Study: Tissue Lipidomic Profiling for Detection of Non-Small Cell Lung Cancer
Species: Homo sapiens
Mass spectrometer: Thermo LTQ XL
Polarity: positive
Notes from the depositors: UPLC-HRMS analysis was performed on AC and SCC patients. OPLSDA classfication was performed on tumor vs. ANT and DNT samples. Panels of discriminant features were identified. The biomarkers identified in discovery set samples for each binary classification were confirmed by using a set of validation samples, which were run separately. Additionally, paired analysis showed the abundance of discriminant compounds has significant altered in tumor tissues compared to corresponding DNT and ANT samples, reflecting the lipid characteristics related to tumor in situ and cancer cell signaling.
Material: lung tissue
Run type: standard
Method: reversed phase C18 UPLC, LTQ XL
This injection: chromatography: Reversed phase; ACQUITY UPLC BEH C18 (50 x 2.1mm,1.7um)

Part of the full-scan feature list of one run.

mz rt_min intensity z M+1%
457.3948 4.23 1.5e3 - -
141.1376 4.23 1.2e3 - -
88.0746 4.27 3.8e4 - -
373.3397 4.27 2.2e4 - -
197.3182 4.27 7.5e3 - -
85.0577 4.27 7.3e3 - -
384.3538 4.27 3.6e3 - -
330.3379 4.27 2.3e3 - -
117.1010 4.27 2.1e3 - -
152.0985 4.27 1.6e3 - -
189.3618 4.27 1.4e3 - -
197.2376 4.27 1.4e3 - -
189.3643 4.27 1.3e3 - -
189.3679 4.27 1.2e3 - -
53.5516 4.27 1.1e3 - -
102.1250 4.31 4.0e3 - -
279.1630 4.31 1.9e3 - -
127.0854 4.31 1.8e3 - -
197.3954 4.31 1.5e3 - -
60.4538 4.31 1.2e3 - -
61.0639 4.35 4.8e4 - -
158.1165 4.35 3.1e3 - -
401.3698 4.35 3.0e3 - -
386.3548 4.35 3.0e3 - -
176.1056 4.35 2.0e3 - -
96.0466 4.39 1.0e4 - -
199.2311 4.39 4.3e3 - -
796.9256 4.39 4.0e3 - -
429.8811 4.39 3.4e3 - -
301.1386 4.39 2.6e3 - -
181.1322 4.39 1.8e3 - -
104.1139 4.39 1.8e3 - -
407.3290 4.39 1.5e3 - -
117.1453 4.39 1.3e3 - -
69.6357 4.39 1.2e3 - -
234.1323 4.39 1.2e3 - -
189.3740 4.39 1.2e3 - -
189.3079 4.39 1.1e3 - -
90.0903 4.43 4.3e4 - -
324.2187 4.43 6.2e3 1 35
